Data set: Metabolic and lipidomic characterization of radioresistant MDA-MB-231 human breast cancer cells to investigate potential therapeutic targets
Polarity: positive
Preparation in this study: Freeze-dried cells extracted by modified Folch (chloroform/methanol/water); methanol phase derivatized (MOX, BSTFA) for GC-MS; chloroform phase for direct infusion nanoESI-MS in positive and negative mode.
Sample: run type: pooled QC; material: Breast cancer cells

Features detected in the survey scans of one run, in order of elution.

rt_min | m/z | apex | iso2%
1.12 | 532.4 | 1.6e4 | -
1.12 | 817.6 | 1.5e4 | -
1.12 | 844.2 | 1.2e4 | -
1.12 | 796.3 | 1.5e4 | -
1.12 | 1009.8 | 2.3e4 | -
1.12 | 564.5 | 1.7e4 | -
1.12 | 614.4 | 1.6e4 | -
1.12 | 835.0 | 1.5e4 | -
1.12 | 792.0 | 1.5e4 | -
1.12 | 809.3 | 1.3e4 | -
1.12 | 687.2 | 1.3e4 | -
1.12 | 586.3 | 1.2e4 | -
1.12 | 628.1 | 1.2e4 | -
1.12 | 480.8 | 1.2e4 | -
1.12 | 1055.3 | 1.1e4 | -
1.12 | 687.7 | 1.1e4 | -
1.12 | 985.4 | 1.9e4 | -
1.12 | 706.5 | 1.7e4 | -
1.12 | 721.2 | 1.7e4 | -
1.12 | 944.1 | 1.5e4 | -
1.12 | 772.7 | 1.4e4 | -
1.12 | 601.2 | 1.4e4 | -
1.12 | 791.4 | 1.4e4 | -
1.12 | 583.2 | 1.4e4 | -
1.12 | 781.9 | 1.2e4 | -
1.12 | 986.1 | 2.2e4 | -
1.12 | 607.4 | 1.6e4 | -
1.12 | 703.2 | 1.6e4 | -
1.12 | 632.8 | 1.6e4 | -
1.12 | 535.3 | 1.4e4 | -
1.12 | 623.8 | 1.1e4 | -
1.13 | 616.0 | 1.3e4 | -
1.13 | 1043.1 | 1.1e4 | -
1.13 | 815.2 | 1.4e4 | -
1.13 | 811.4 | 1.3e4 | -
1.13 | 798.6 | 2.1e4 | -
1.13 | 1014.3 | 2.0e4 | -
1.13 | 684.0 | 2.0e4 | -
1.13 | 703.3 | 1.8e4 | -
1.13 | 795.9 | 1.5e4 | -
1.13 | 680.2 | 1.2e4 | -
1.13 | 807.3 | 1.2e4 | -
1.13 | 747.9 | 1.3e4 | -
1.13 | 615.5 | 1.1e4 | -
1.14 | 895.4 | 2.1e4 | -
1.14 | 1036.1 | 1.6e4 | -
1.14 | 590.5 | 1.6e4 | -
1.14 | 1039.1 | 1.3e4 | -
1.14 | 642.2 | 1.3e4 | -
1.14 | 837.3 | 1.1e4 | -
1.14 | 805.0 | 2.2e4 | -
1.14 | 579.3 | 2.1e4 | -
1.14 | 815.9 | 1.8e4 | -
1.14 | 685.3 | 1.7e4 | -
1.14 | 826.3 | 1.5e4 | -
1.14 | 1072.2 | 1.4e4 | -
1.14 | 735.5 | 1.4e4 | -
1.14 | 828.3 | 1.2e4 | -
1.14 | 1043.5 | 1.1e4 | -
1.14 | 522.8 | 1.5e4 | -
1.14 | 794.4 | 1.7e4 | -
1.14 | 626.5 | 1.6e4 | -
1.14 | 598.6 | 1.5e4 | -
1.14 | 640.3 | 1.3e4 | -
1.14 | 838.2 | 1.2e4 | -
1.14 | 790.1 | 1.9e4 | -
1.14 | 811.6 | 1.4e4 | -
1.14 | 849.5 | 1.2e4 | -
1.15 | 772.7 | 1.2e4 | -
1.15 | 1042.1 | 1.1e4 | -
1.15 | 1009.2 | 2.2e4 | -
1.15 | 703.3 | 2.2e4 | -
1.15 | 832.1 | 1.7e4 | -
1.15 | 1058.3 | 1.4e4 | -
1.15 | 1034.8 | 1.6e4 | -
1.15 | 580.0 | 1.5e4 | -
1.15 | 774.0 | 1.2e4 | -
1.15 | 777.3 | 1.4e4 | -
1.15 | 780.5 | 1.2e4 | -
1.15 | 816.5 | 2.4e4 | -
1.15 | 532.4 | 1.9e4 | -
1.15 | 745.5 | 1.2e4 | -
1.15 | 841.8 | 1.1e4 | -
1.16 | 593.9 | 2.1e4 | -
1.16 | 783.5 | 1.6e4 | -
1.16 | 812.8 | 1.3e4 | -
1.16 | 606.8 | 2.0e4 | -
1.16 | 1008.4 | 2.0e4 | -
1.16 | 537.2 | 1.5e4 | -
1.16 | 673.0 | 1.1e4 | -
1.16 | 563.7 | 2.2e4 | -
1.16 | 821.4 | 1.6e4 | -
1.16 | 1038.1 | 1.5e4 | -
1.16 | 612.4 | 1.4e4 | -
1.16 | 797.7 | 1.4e4 | -
1.16 | 747.3 | 1.3e4 | -
1.16 | 633.0 | 1.2e4 | -
1.16 | 684.9 | 1.2e4 | -
1.16 | 1169.9 | 1.2e4 | -
1.16 | 679.8 | 1.2e4 | -
1.16 | 575.9 | 1.9e4 | -
1.16 | 721.5 | 1.8e4 | -
1.16 | 624.9 | 1.8e4 | -
1.16 | 766.5 | 1.6e4 | -
1.16 | 600.6 | 1.5e4 | -
1.16 | 814.0 | 1.5e4 | -
1.16 | 744.4 | 1.5e4 | -
1.16 | 1072.9 | 1.4e4 | -
1.16 | 706.4 | 1.4e4 | -
1.16 | 596.4 | 1.4e4 | -
1.16 | 735.0 | 1.4e4 | -
1.16 | 641.6 | 1.3e4 | -
1.16 | 1019.1 | 1.1e4 | -
1.16 | 702.8 | 1.1e4 | -
1.16 | 595.6 | 2.2e4 | -
1.16 | 1037.0 | 1.5e4 | -
1.16 | 685.6 | 1.4e4 | -
1.16 | 1056.2 | 1.4e4 | -
1.16 | 1041.2 | 1.4e4 | -
1.16 | 811.3 | 1.3e4 | -
1.16 | 793.3 | 1.3e4 | -
1.16 | 843.8 | 1.3e4 | -
1.16 | 676.4 | 1.2e4 | -
1.16 | 716.5 | 1.1e4 | -
1.17 | 796.5 | 1.7e4 | -
1.17 | 894.9 | 1.7e4 | -
1.17 | 744.5 | 1.7e4 | -
1.17 | 830.4 | 1.6e4 | -
1.17 | 795.5 | 1.6e4 | -
1.17 | 640.2 | 1.5e4 | -
1.17 | 842.9 | 1.3e4 | -
1.17 | 783.0 | 1.3e4 | -
1.17 | 1032.7 | 1.3e4 | -
1.17 | 1025.5 | 1.3e4 | -
1.17 | 1087.3 | 1.3e4 | -
1.17 | 627.6 | 1.3e4 | -
1.17 | 960.1 | 1.2e4 | -
1.17 | 1058.4 | 1.2e4 | -
1.17 | 756.5 | 1.1e4 | -
1.17 | 920.1 | 1.1e4 | -
1.17 | 509.4 | 1.1e4 | -
1.17 | 814.8 | 2.1e4 | -
1.17 | 641.1 | 2.0e4 | -
1.17 | 533.1 | 1.6e4 | -
1.17 | 707.5 | 1.4e4 | -
1.17 | 772.3 | 1.4e4 | -
1.17 | 580.9 | 1.3e4 | -
1.17 | 813.5 | 1.3e4 | -
1.17 | 614.1 | 1.3e4 | -
1.17 | 670.5 | 1.3e4 | -
1.17 | 846.7 | 1.2e4 | -
1.17 | 810.4 | 1.9e4 | -
1.17 | 584.7 | 1.7e4 | -
1.17 | 687.5 | 1.6e4 | -
1.17 | 1032.2 | 1.4e4 | -
1.17 | 793.2 | 1.3e4 | -
1.17 | 1027.2 | 1.2e4 | -
1.17 | 894.7 | 1.2e4 | -
1.17 | 522.0 | 1.2e4 | -
1.17 | 631.9 | 1.2e4 | -
1.17 | 828.5 | 1.2e4 | -
1.17 | 1045.6 | 1.1e4 | -
1.17 | 628.6 | 1.1e4 | -
1.17 | 1057.1 | 1.1e4 | -
1.17 | 903.9 | 1.1e4 | -
1.17 | 848.3 | 1.1e4 | -
1.17 | 614.4 | 1.8e4 | -
1.17 | 1034.3 | 1.8e4 | -
1.17 | 822.4 | 1.7e4 | -
1.17 | 719.4 | 1.6e4 | -
1.17 | 706.4 | 1.6e4 | -
1.17 | 624.5 | 1.5e4 | -
1.17 | 850.3 | 1.5e4 | -
1.17 | 1038.2 | 1.4e4 | -
1.17 | 831.0 | 1.4e4 | -
1.17 | 676.8 | 1.3e4 | -
1.17 | 561.1 | 1.3e4 | -
1.17 | 1022.1 | 1.3e4 | -
1.17 | 946.6 | 1.1e4 | -
1.17 | 1055.4 | 1.1e4 | -
1.17 | 704.3 | 2.1e4 | -
1.17 | 747.4 | 1.8e4 | -
1.17 | 616.9 | 1.7e4 | -
1.17 | 777.5 | 1.3e4 | -
1.17 | 943.9 | 1.3e4 | -
1.17 | 1070.2 | 1.2e4 | -
1.17 | 982.2 | 1.1e4 | -
1.17 | 792.9 | 1.1e4 | -
1.18 | 1039.7 | 1.7e4 | -
1.18 | 642.9 | 1.7e4 | -
1.18 | 823.8 | 1.6e4 | -
1.18 | 1034.0 | 1.5e4 | -
1.18 | 792.5 | 1.3e4 | -
1.18 | 591.4 | 1.3e4 | -
1.18 | 756.7 | 1.2e4 | -
1.18 | 776.8 | 1.2e4 | -
1.18 | 1072.6 | 1.2e4 | -
1.18 | 577.7 | 2.2e4 | -
1.18 | 798.4 | 1.8e4 | -
1.18 | 896.4 | 1.8e4 | -
